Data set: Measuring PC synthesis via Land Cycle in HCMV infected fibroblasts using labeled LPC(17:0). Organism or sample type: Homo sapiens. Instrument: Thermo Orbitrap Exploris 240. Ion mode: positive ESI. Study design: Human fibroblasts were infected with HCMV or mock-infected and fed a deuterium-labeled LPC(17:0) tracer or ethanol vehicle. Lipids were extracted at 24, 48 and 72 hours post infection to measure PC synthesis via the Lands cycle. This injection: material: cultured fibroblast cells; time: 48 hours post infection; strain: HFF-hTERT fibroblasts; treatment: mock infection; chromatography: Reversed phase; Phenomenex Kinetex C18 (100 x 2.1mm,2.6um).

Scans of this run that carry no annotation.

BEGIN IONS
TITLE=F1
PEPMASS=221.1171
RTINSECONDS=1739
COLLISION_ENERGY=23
90.9769 23
112.9860 6
149.1062 6
216.1912 6
221.1173 100
END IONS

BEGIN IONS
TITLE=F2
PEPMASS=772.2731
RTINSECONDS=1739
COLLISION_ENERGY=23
80.9479 54
88.9783 46
184.1279 43
197.9592 47
202.0892 100
214.0782 49
234.1827 46
478.3972 52
478.6997 47
630.0306 48
END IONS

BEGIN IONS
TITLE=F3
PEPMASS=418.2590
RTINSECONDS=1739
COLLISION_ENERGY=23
64.0288 84
133.9071 100
134.9884 100
156.1334 89
196.9370 88
215.1276 93
END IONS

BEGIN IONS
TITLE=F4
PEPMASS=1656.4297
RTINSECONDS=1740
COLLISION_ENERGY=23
155.6626 48
169.9962 49
177.0718 50
198.3832 56
202.0893 100
228.9704 86
301.6422 54
616.3287 65
END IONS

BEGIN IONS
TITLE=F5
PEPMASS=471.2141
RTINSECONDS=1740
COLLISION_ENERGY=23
55.9813 24
57.9746 24
148.0464 23
192.9697 27
202.0894 50
228.9696 35
306.1961 30
335.6771 25
471.2152 100
END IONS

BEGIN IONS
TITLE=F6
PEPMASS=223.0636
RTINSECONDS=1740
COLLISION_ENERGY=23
56.9160 15
96.8727 20
142.0299 16
203.2100 16
208.9939 19
223.0636 100
END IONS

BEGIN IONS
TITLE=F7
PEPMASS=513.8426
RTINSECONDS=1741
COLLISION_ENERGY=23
91.9591 18
93.9895 17
168.9624 20
203.0849 100
228.9669 34
END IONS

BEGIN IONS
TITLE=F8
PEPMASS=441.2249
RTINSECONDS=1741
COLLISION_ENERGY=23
88.8775 3
132.9862 4
149.9628 4
192.1740 4
202.0895 7
228.9663 5
291.9614 4
429.8621 4
441.2245 100
END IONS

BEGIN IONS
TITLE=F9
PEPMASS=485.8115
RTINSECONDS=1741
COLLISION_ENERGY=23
156.1413 54
165.9336 57
202.0893 100
345.7247 51
395.8105 51
END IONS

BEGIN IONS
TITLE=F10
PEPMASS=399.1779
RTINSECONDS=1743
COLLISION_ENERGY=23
63.9553 2
73.8989 2
100.0092 2
114.9458 2
132.8289 2
278.1582 2
399.1776 100
END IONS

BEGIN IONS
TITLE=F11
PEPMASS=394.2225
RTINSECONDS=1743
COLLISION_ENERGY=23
102.0774 47
202.0893 100
328.2715 51
358.1624 47
367.6892 46
END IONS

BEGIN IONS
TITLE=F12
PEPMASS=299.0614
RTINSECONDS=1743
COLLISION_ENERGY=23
155.8305 49
202.0894 100
225.1272 68
228.9589 55
228.9712 72
265.9400 47
293.1335 51
END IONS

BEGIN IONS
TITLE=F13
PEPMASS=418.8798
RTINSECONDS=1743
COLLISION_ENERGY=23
78.4038 99
85.2783 98
125.3682 90
231.1179 100
259.6816 88
END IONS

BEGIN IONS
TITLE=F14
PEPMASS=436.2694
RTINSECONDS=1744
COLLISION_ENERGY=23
121.0102 26
139.8846 28
228.9667 100
257.1378 25
314.9121 27
END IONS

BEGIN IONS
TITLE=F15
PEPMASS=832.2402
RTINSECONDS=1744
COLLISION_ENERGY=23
202.0893 14
221.0851 17
228.9655 18
239.0952 17
281.0515 17
299.0615 22
355.0701 100
429.0884 33
458.5600 10
503.1064 10
END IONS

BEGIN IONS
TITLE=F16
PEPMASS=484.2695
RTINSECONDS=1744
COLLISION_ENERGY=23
66.9319 35
183.8468 42
202.8406 36
228.9643 100
286.1781 33
291.3029 35
352.1946 34
484.2743 85
END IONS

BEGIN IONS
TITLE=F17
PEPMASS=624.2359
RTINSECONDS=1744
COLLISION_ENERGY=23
70.0323 60
88.9781 84
96.0745 59
202.0893 100
303.8867 63
305.0486 58
308.2698 62
428.6830 62
579.5864 60
620.5368 64
END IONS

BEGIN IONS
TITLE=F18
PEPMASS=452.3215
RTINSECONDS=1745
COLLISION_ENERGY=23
169.0309 56
202.0894 88
228.9603 100
228.9732 87
410.9846 52
END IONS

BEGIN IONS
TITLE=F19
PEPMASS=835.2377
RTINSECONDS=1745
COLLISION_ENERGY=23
88.9783 58
112.0831 61
179.1395 58
202.0893 98
228.9611 75
355.0703 75
356.0717 64
357.0682 100
406.2585 60
696.9656 59
END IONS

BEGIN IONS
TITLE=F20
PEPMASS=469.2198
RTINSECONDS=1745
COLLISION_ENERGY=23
197.8953 13
202.0891 16
260.8935 12
272.9650 11
339.8310 12
469.2203 100
END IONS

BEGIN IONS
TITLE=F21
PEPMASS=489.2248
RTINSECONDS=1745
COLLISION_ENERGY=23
58.0539 5
71.0408 5
84.1183 5
153.8251 5
202.0894 10
228.9656 10
276.7866 5
489.2248 100
END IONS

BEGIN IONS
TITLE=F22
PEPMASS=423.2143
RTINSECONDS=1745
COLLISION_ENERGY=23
202.0893 10
228.0574 6
228.9681 8
423.2136 100
END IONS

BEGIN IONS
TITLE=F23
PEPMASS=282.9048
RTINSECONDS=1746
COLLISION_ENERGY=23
105.8835 64
202.0893 100
278.9342 55
END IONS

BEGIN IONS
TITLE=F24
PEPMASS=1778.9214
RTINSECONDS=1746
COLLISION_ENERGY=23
228.9711 99
266.2736 70
357.6328 75
863.9931 78
1128.8418 100
END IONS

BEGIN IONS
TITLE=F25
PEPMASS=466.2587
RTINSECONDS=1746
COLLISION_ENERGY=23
110.9311 98
142.0372 94
240.2969 94
285.0106 80
447.8063 100
END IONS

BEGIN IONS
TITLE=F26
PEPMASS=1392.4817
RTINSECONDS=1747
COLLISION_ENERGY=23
202.0893 100
253.8495 68
957.1346 67
1063.8843 70
1176.3660 66
END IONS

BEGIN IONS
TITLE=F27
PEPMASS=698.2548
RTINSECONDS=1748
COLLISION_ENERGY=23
180.0440 43
228.9632 100
280.7613 45
295.1040 68
369.1239 52
370.9219 52
422.4888 40
450.8297 39
624.2631 47
END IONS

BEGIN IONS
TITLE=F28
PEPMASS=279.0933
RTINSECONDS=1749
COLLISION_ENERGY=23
58.0181 7
80.9569 5
86.9408 6
158.8406 6
228.9605 8
228.9727 8
279.0932 100
END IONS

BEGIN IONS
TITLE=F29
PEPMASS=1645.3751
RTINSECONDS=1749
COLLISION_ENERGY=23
202.0783 100
204.7870 38
228.9638 33
297.2176 33
301.6821 29
385.7298 29
819.2717 33
931.7749 35
1116.2866 35
1468.2437 30
END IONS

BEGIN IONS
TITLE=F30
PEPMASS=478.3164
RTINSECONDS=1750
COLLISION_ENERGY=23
55.0453 19
143.0225 17
159.2036 19
202.0776 100
203.0856 20
228.9698 22
268.8744 17
393.0645 18
END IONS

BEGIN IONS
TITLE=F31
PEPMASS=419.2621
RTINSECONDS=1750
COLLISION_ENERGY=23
120.8596 19
195.8181 19
202.0778 100
212.0968 16
351.1440 21
END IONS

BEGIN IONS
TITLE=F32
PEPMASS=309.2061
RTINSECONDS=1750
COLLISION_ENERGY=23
97.8705 23
104.0892 21
112.8695 21
135.8932 22
148.8170 19
202.0776 100
203.0834 26
205.2572 23
206.8263 21
298.7621 22
END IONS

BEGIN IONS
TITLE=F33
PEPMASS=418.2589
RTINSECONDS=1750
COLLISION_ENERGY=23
54.9520 19
57.0795 18
72.9345 18
188.2136 18
202.0775 100
203.0812 23
293.0957 20
301.2495 18
323.2471 19
END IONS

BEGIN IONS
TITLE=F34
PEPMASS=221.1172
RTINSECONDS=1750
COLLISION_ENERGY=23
52.0229 5
90.9766 32
158.1999 5
192.2102 5
192.9289 6
202.0776 32
221.1171 100
END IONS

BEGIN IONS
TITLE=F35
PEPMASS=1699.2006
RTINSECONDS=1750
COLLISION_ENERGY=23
202.0776 100
228.9712 36
372.7119 21
528.0775 19
991.1803 27
1105.9832 23
1242.5734 24
1414.2150 24
1445.3304 24
1661.3903 22
END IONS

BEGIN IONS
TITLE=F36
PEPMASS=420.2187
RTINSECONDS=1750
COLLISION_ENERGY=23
65.0891 18
202.0778 100
228.9668 26
291.7979 18
413.0264 23
END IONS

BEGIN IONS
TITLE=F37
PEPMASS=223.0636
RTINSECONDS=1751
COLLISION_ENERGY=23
55.9911 18
81.1085 23
202.0782 100
223.0638 82
END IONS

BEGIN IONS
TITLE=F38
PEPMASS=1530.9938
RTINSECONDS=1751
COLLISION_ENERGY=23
193.8839 26
202.0780 100
291.9871 24
385.2392 21
513.2883 26
827.0320 20
855.9835 19
1094.4758 27
1470.0599 24
END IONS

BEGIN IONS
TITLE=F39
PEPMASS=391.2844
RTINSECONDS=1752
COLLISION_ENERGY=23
107.0671 73
109.9383 69
127.9534 70
140.0071 70
142.8962 72
159.0113 85
228.9609 100
259.9456 73
END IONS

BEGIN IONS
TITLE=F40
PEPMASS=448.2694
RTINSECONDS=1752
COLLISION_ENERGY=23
156.1019 78
214.7789 73
228.9614 100
259.2122 63
END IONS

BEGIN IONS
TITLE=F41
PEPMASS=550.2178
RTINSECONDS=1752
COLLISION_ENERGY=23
104.1403 86
115.9010 76
136.8880 100
145.1350 97
228.9642 83
345.1360 84
476.0442 88
END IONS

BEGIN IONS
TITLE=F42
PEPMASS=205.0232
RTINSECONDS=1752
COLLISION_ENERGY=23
88.9784 9
100.1289 8
205.0234 100
END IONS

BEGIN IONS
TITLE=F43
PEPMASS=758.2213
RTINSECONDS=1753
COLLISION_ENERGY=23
149.0451 16
221.0849 21
239.0951 14
281.0505 34
299.0617 100
355.0699 38
359.0280 33
415.0356 42
429.0883 70
503.1068 66
END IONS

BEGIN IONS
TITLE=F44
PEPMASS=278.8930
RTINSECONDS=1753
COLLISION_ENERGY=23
76.8963 85
79.6971 93
115.0259 100
180.6245 96
194.4814 85
END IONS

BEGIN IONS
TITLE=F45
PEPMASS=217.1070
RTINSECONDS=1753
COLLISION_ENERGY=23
50.9526 23
94.0606 20
107.0086 21
217.1065 100
END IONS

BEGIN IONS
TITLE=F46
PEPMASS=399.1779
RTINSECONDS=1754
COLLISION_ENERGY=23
81.9748 2
173.1780 2
185.1072 2
215.9126 3
219.8115 2
228.9666 2
339.2075 2
384.1401 2
399.1775 100
END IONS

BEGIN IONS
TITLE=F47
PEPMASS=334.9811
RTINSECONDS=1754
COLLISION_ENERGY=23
60.0040 100
76.9262 93
185.9882 98
202.2023 93
228.9659 94
281.3004 92
END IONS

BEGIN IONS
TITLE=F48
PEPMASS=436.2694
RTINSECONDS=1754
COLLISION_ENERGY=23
54.9326 20
64.9643 21
201.8927 22
202.0893 45
203.0855 100
228.9715 62
352.9922 23
END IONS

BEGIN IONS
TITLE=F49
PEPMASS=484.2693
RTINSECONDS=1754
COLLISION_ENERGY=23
72.9023 36
140.1033 38
228.9580 71
228.9727 85
324.8857 38
382.3411 34
410.9996 38
484.2755 100
END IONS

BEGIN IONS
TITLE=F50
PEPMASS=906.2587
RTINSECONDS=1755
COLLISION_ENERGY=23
136.1461 28
202.0893 40
228.9578 55
228.9730 100
256.0812 29
355.0703 48
429.0887 58
451.3656 31
END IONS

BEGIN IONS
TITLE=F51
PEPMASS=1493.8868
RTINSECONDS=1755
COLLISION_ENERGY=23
171.0266 58
202.0892 100
355.2970 61
430.6942 67
464.0190 60
564.1538 60
642.5295 64
768.9276 66
846.7222 59
1235.4685 57
END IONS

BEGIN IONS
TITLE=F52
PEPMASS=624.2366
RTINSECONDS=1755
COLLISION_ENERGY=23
132.0648 82
228.9624 100
367.2760 78
615.4482 73
END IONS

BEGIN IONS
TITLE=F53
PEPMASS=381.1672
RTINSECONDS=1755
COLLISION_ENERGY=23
88.9783 6
108.8984 5
111.1429 5
158.8558 6
179.1149 5
228.9663 7
233.8579 5
381.1672 100
END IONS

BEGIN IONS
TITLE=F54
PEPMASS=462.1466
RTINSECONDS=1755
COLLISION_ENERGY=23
74.0560 41
75.9145 43
202.0658 100
228.9634 55
274.8020 52
363.3056 49
END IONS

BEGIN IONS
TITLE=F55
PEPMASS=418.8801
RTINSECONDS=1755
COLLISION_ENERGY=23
128.9189 44
202.0894 100
295.2169 51
343.9331 44
377.3232 44
END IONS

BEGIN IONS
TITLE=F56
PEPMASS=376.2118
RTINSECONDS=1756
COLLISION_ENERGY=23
143.9144 69
154.8824 80
207.2016 61
207.8472 78
228.9621 100
END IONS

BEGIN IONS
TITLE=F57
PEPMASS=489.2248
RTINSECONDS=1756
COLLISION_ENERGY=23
67.9400 5
80.0120 5
88.8817 6
143.0742 5
179.7936 6
228.9706 9
282.1210 5
317.0316 6
401.9794 6
489.2248 100
END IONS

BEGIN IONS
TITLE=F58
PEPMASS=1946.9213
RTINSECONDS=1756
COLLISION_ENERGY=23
175.0442 94
241.1877 87
306.8643 97
401.8747 84
452.3468 100
617.9889 87
774.8635 93
984.8510 89
1145.8466 94
1833.8110 84
END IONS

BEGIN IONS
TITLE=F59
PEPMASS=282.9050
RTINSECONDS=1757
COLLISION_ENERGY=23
80.0580 48
146.9624 49
173.1235 51
181.9936 65
202.0893 100
228.9620 71
END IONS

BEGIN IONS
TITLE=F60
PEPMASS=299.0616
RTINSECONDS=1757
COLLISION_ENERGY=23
106.1176 20
225.1274 36
228.9588 100
228.9754 64
257.0904 22
299.0620 31
END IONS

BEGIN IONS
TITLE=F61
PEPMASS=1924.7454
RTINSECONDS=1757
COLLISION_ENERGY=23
202.0893 100
228.9697 88
311.8315 64
375.2678 65
577.2244 82
650.2621 73
1180.1267 76
1783.2115 77
END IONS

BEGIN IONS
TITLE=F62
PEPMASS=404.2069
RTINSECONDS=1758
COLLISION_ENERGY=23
58.4334 46
80.8635 49
222.6812 46
228.9655 100
269.9579 43
351.4646 44
381.1869 42
END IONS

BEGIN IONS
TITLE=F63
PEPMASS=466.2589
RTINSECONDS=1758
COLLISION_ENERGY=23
61.1655 59
66.6756 53
67.1574 51
77.1411 55
79.5251 55
157.6983 55
170.3241 51
228.9614 100
234.6619 58
436.4500 72
END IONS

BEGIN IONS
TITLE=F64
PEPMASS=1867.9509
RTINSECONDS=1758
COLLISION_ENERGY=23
188.7181 58
202.0893 100
248.7207 53
254.6065 52
585.7371 65
914.0286 69
1118.6088 67
1728.9202 57
END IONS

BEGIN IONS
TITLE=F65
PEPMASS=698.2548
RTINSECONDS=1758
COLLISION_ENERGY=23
88.9781 51
187.9333 47
202.0895 100
207.2469 43
228.9706 92
621.7589 51
END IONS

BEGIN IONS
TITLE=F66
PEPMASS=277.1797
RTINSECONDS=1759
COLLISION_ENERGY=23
197.1324 10
277.1793 100
END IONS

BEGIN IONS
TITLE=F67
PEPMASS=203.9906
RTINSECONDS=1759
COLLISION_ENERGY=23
80.0384 11
87.9818 11
122.9783 10
140.1633 11
203.9904 100
END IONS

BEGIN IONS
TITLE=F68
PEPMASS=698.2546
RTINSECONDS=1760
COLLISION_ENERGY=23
80.9480 100
81.1103 95
102.0829 82
149.8592 92
250.0331 90
418.2462 92
END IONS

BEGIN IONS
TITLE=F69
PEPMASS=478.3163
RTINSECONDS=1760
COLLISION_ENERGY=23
53.0793 20
53.0808 24
130.9532 22
199.9531 22
202.0892 39
228.9594 100
228.9754 57
299.0086 23
384.8713 22
390.2496 24
END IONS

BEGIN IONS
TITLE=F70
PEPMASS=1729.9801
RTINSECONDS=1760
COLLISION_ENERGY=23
190.3882 79
202.0892 100
274.6597 80
325.2065 75
1256.0800 80
END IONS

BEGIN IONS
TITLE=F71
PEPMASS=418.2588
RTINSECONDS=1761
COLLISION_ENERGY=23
103.9815 92
152.1258 88
213.9908 100
END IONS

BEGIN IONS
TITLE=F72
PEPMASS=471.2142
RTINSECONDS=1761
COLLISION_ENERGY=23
51.0669 22
79.0648 21
115.8509 20
146.1410 22
228.9615 38
323.0509 26
323.7350 24
471.2137 100
END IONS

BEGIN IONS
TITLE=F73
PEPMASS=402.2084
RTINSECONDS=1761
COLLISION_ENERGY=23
54.0187 88
68.9361 100
303.9441 94
320.8213 86
END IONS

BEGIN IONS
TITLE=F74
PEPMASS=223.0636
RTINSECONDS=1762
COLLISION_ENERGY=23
83.8773 23
86.0993 19
148.0862 18
202.0893 35
223.0633 100
END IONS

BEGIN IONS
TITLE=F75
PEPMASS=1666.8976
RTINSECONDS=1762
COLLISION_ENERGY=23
286.3790 69
291.7108 77
291.7307 89
366.6059 75
1001.3283 76
1257.8152 100
1318.8835 87
END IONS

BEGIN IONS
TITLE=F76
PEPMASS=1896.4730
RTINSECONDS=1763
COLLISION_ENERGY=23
202.0895 43
203.5773 20
228.9596 100
228.9756 50
230.4941 20
246.7942 24
572.6138 23
752.6493 22
776.5728 24
END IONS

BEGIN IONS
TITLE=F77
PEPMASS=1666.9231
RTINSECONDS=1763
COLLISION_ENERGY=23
204.9677 16
209.1526 17
228.9633 100
353.6785 13
623.7339 13
1206.7522 14
END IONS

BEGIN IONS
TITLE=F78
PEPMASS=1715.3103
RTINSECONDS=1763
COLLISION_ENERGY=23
206.9255 100
266.2995 82
312.9718 99
344.9762 96
393.8801 90
398.0761 92
428.6463 92
576.2679 85
897.8162 89
1349.9255 92
END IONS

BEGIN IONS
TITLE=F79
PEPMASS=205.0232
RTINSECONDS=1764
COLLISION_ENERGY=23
67.0290 8
88.9781 17
98.9210 8
205.0231 100
END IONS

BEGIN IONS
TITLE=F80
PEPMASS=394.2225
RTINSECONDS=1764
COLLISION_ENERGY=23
55.0202 39
89.0711 41
105.0553 43
202.0893 100
END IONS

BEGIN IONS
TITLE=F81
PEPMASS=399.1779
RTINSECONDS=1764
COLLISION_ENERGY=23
57.1718 2
77.2444 2
83.6406 2
99.5234 2
162.8671 2
256.7718 2
399.1775 100
END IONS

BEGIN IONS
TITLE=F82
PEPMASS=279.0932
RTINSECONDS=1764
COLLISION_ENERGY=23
58.9832 7
103.9313 6
130.9380 7
143.1222 6
202.0893 12
279.0932 100
END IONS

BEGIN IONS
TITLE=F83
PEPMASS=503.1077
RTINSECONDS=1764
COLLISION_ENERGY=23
133.0941 40
149.0452 56
167.0558 54
212.0820 39
228.9656 45
233.2260 37
265.7709 38
281.0506 48
299.0609 100
415.0361 88
END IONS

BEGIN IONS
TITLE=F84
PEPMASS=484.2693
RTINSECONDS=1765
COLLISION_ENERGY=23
61.8975 15
64.9966 16
93.9983 17
124.0316 16
126.9351 15
202.0779 100
203.0811 20
228.9646 19
484.2757 49
END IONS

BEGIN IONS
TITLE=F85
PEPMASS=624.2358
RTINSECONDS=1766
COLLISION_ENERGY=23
88.0181 17
90.0604 18
140.9057 20
202.0770 100
265.9579 18
274.1522 18
299.1910 18
405.0067 21
END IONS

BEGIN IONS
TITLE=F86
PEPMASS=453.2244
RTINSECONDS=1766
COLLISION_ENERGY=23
88.9782 19
89.0084 16
128.1483 16
162.9770 18
202.0777 100
203.0808 32
228.9597 97
228.9757 46
423.7336 17
453.2248 76
END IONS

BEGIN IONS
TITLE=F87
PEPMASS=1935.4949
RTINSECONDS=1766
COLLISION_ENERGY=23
161.0573 17
181.7934 17
202.0777 100
203.0847 18
215.0492 18
228.9670 22
750.5985 16
943.8004 19
1094.7332 17
1108.7197 20
END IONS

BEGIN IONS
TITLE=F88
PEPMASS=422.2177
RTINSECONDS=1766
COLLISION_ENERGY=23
101.1385 14
102.9088 16
202.0778 100
203.0865 22
255.1689 15
END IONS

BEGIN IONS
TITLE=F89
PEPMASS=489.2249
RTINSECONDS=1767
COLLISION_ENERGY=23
192.0267 5
202.0777 29
203.0818 5
228.9721 12
262.2128 5
315.0090 5
316.0961 5
400.9862 5
414.3418 5
489.2249 100
END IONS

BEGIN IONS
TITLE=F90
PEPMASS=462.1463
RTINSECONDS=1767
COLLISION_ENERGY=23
151.9728 21
202.0778 100
203.0854 22
296.0450 25
314.9426 20
329.3467 19
END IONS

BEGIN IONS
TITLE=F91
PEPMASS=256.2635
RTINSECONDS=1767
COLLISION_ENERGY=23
125.8762 1
256.2634 100
END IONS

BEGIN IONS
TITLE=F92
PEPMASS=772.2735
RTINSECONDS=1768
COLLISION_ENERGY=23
80.9479 37
92.0247 31
138.0164 31
228.9695 100
445.6797 32
491.9859 31
596.7032 29
686.0269 27
END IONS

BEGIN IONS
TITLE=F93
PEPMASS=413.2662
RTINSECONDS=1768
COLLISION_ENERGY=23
81.0406 10
104.9170 11
156.8867 11
228.9677 21
253.0360 10
413.2659 100
END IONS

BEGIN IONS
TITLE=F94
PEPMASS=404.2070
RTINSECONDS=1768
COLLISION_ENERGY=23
228.9680 92
236.7559 97
293.7332 100
372.9309 97
END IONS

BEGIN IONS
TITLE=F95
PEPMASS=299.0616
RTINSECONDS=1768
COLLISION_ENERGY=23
71.9508 67
228.9659 100
260.0059 62
299.0637 85
END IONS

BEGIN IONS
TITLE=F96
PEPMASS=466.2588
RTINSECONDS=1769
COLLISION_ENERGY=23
57.8890 80
91.1265 62
120.0964 64
132.0905 70
158.1810 68
173.2179 62
188.0885 66
206.0570 69
228.9636 100
394.0444 75
END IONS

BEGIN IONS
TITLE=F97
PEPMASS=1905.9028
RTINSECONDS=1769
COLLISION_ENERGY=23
227.4143 72
440.7704 87
1057.4840 77
1085.6796 79
1422.2748 100
1498.3544 80
1800.0975 86
END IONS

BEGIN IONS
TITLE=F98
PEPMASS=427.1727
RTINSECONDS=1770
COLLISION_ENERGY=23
54.7582 17
57.1194 15
65.7176 15
142.2342 16
171.3363 14
215.8163 15
225.6592 16
228.9620 100
427.1729 78
END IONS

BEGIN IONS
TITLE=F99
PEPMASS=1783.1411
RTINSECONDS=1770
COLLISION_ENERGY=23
282.8733 92
425.8042 100
845.7435 97
END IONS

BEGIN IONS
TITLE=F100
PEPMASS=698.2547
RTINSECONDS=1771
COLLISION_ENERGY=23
202.0893 91
228.9616 76
295.1032 100
300.1092 51
369.1221 97
453.3113 64
480.8717 52
END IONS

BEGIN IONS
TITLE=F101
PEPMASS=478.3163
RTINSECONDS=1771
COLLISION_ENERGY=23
179.0187 50
202.0894 100
232.7818 49
283.0703 57
287.0257 52
342.0135 56
415.0810 49
461.4634 54
END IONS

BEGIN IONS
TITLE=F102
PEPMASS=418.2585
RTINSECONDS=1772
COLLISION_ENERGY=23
51.0433 85
72.9043 100
82.9517 88
84.9747 81
90.8790 85
141.0955 81
155.0356 85
242.8249 83
404.2438 88
END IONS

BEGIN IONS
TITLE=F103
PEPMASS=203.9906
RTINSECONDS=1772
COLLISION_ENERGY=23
56.0450 16
57.0034 18
130.1402 21
145.1594 16
202.1368 20
203.9905 100
END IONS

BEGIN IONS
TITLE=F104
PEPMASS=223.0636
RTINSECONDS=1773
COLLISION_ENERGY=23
51.9208 13
76.1098 15
223.0635 100
END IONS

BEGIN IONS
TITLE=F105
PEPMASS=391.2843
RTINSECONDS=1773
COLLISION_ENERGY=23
71.0728 98
74.9807 96
93.0242 100
382.1827 98
END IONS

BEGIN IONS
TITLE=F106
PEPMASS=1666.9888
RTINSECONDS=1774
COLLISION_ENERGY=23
163.8465 48
172.0053 50
202.0892 100
310.0681 46
311.3990 51
319.2545 54
420.0850 49
1370.4263 58
1466.5588 52
1496.0233 53
END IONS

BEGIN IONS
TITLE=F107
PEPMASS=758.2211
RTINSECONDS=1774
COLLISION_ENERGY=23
149.0450 15
221.0845 18
239.0957 19
281.0508 54
299.0614 100
355.0701 42
359.0284 40
415.0367 37
429.0883 72
503.1074 63
END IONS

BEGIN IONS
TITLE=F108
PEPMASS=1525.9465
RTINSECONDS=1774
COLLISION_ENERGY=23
151.1628 100
192.0039 77
203.8068 84
265.8771 96
363.4693 79
441.2776 82
469.4447 90
581.7962 81
695.5118 86
1406.2440 89
END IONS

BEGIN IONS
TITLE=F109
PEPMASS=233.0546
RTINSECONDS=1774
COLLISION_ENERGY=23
72.9650 14
82.9800 12
88.9783 16
147.1835 14
195.2374 11
233.0542 100
END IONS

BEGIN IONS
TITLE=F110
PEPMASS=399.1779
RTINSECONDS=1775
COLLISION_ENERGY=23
58.0858 2
176.8397 2
222.1602 2
285.1252 2
354.6871 2
361.9266 2
387.0170 2
399.1779 100
END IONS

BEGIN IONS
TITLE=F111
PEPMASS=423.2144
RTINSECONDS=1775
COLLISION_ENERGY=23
129.8598 5
152.1659 6
225.1736 5
228.9682 9
423.2142 100
END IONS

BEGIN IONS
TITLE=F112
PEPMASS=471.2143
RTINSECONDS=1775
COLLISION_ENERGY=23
60.0705 19
63.9200 20
78.0689 19
94.1043 21
126.9464 23
202.0893 39
202.9966 19
217.2157 21
471.2133 100
END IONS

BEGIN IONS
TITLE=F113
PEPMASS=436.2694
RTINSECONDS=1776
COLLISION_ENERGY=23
93.9818 55
105.0745 48
164.8694 48
169.9634 54
202.0893 100
228.9597 45
228.9718 50
310.2812 51
380.1551 48
399.1497 44
END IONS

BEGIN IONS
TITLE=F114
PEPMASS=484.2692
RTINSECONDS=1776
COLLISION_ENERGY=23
99.9366 77
109.9422 67
180.9051 81
203.0703 93
228.9666 87
259.8471 75
278.7309 97
282.7120 100
427.6698 78
END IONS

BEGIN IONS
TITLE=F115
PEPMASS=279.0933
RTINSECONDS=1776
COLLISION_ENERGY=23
55.9516 8
110.0102 6
202.0894 11
228.9699 14
279.0931 100
END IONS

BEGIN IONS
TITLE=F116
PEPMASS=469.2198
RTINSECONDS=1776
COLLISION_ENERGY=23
53.9905 21
59.9575 18
95.9829 18
202.0893 41
228.9564 47
228.9719 100
246.1520 19
249.2166 19
253.2559 18
469.2195 76
END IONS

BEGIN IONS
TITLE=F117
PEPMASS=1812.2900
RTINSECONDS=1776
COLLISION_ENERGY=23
195.8129 49
202.0893 100
226.9331 44
363.4027 47
452.4304 45
551.8642 56
788.8799 54
896.5525 48
1242.2278 58
END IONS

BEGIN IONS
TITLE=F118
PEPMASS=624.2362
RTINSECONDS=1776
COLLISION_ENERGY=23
68.9351 76
88.9782 100
111.0398 80
128.8450 85
148.0389 87
176.8145 87
475.9622 100
507.2023 88
532.4611 88
END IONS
